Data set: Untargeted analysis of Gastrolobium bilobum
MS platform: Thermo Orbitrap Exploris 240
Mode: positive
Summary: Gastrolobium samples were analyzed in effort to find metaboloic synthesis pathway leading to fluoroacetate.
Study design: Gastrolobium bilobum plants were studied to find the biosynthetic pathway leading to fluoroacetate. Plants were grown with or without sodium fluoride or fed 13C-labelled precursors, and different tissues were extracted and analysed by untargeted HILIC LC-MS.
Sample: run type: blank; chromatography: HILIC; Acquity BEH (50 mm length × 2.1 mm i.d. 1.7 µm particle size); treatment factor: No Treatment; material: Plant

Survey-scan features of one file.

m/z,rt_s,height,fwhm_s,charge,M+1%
204.089,70,4.3e4,2,-,-
117.102,70,4.2e4,1,-,-
83.060,70,1.6e6,1,-,-
100.112,70,7.0e5,1,-,-
310.143,70,5.1e4,5,-,-
283.175,70,4.9e4,2,-,-
223.217,70,4.3e4,2,-,-
271.167,70,2.5e5,76,-,-
302.305,70,4.2e4,1,-,-
56.049,70,2.1e6,1,-,-
88.076,70,6.0e5,1,-,-
208.918,70,4.8e4,11,-,-
67.037,70,4.1e4,3,-,-
482.405,70,5.0e4,5,-,-
82.048,71,5.8e5,1,-,-
364.342,71,4.8e4,2,-,-
61.048,71,4.3e4,1,-,-
88.112,71,1.4e6,1,-,-
53.026,71,1.7e5,12,-,-
383.764,71,1.2e5,1,2,40
296.150,71,6.1e4,8,-,-
125.107,71,4.0e4,9,-,-
80.037,71,1.8e6,1,-,-
88.076,71,6.6e5,1,-,-
116.143,71,3.4e5,21,-,-
158.154,71,4.4e4,1,-,-
163.098,71,3.8e4,2,-,-
56.049,71,2.2e6,1,-,-
94.052,71,4.0e5,3,-,-
525.353,71,5.5e4,1,-,-
89.079,71,4.8e4,6,-,-
163.123,71,4.7e4,10,-,-
589.396,71,4.4e4,5,-,-
294.062,71,4.4e4,3,-,-
493.349,71,4.2e4,2,-,-
232.170,71,5.4e4,7,-,-
330.204,72,1.6e5,11,-,-
463.782,72,5.5e4,3,-,-
314.180,72,5.0e4,5,-,-
227.027,72,6.7e4,3,-,-
139.915,72,4.1e4,1,-,-
55.042,72,1.4e6,3,-,-
60.057,72,8.5e5,2,-,-
307.206,72,3.8e4,1,-,-
204.089,72,4.3e4,2,-,-
302.196,72,4.1e4,1,-,-
108.068,72,5.8e5,1,-,-
111.092,72,2.4e5,7,-,-
227.034,72,6.6e4,3,-,-
82.053,72,8.1e5,1,-,-
526.361,72,6.5e5,1,2,61
100.112,72,6.2e5,1,-,-
88.076,72,5.9e5,2,-,-
485.358,72,2.6e5,1,1,32
257.519,72,6.2e4,1,-,-
278.569,72,5.7e4,2,-,-
201.976,72,5.6e4,10,-,-
498.310,72,4.6e4,1,-,-
384.772,73,1.6e6,2,2,42
351.243,73,6.0e5,1,3,58
667.950,73,1.8e5,1,2,82
195.993,73,5.7e4,9,-,-
272.170,73,5.6e4,9,-,-
88.112,73,1.5e6,1,-,-
55.042,73,1.4e6,1,-,-
82.052,73,1.2e6,3,-,-
256.850,73,2.5e5,2,3,62
180.990,73,5.8e4,7,-,-
377.220,73,4.5e4,12,-,-
95.062,73,4.5e4,5,-,-
301.205,73,4.3e4,2,-,-
243.183,73,1.6e6,1,2,31
445.636,73,4.3e5,1,3,80
540.029,73,2.1e5,1,3,79
334.479,73,1.8e5,1,-,-
405.273,73,8.1e4,1,-,-
83.062,73,4.1e4,2,-,-
115.123,73,3.2e5,8,-,-
405.524,73,9.8e4,1,-,-
405.775,73,7.4e4,1,-,-
266.174,73,5.7e4,2,-,-
94.052,73,3.9e5,2,-,-
334.729,73,9.7e4,2,-,-
476.319,73,6.8e4,1,-,-
200.237,73,3.8e4,1,-,-
88.112,73,1.8e6,3,-,-
66.034,73,6.3e5,1,-,-
82.048,73,5.9e5,1,-,-
141.959,73,8.7e4,12,-,-
634.421,73,6.2e4,1,3,128
172.956,73,6.0e4,5,-,-
289.237,73,4.5e4,6,-,-
117.102,73,3.9e4,3,-,-
80.037,74,2.1e6,4,-,-
55.042,74,1.5e6,1,-,-
79.029,74,7.4e5,1,-,-
108.068,74,5.5e5,4,-,-
247.167,74,5.0e5,2,-,-
286.065,74,1.7e5,2,2,40
430.960,74,1.5e5,1,3,95
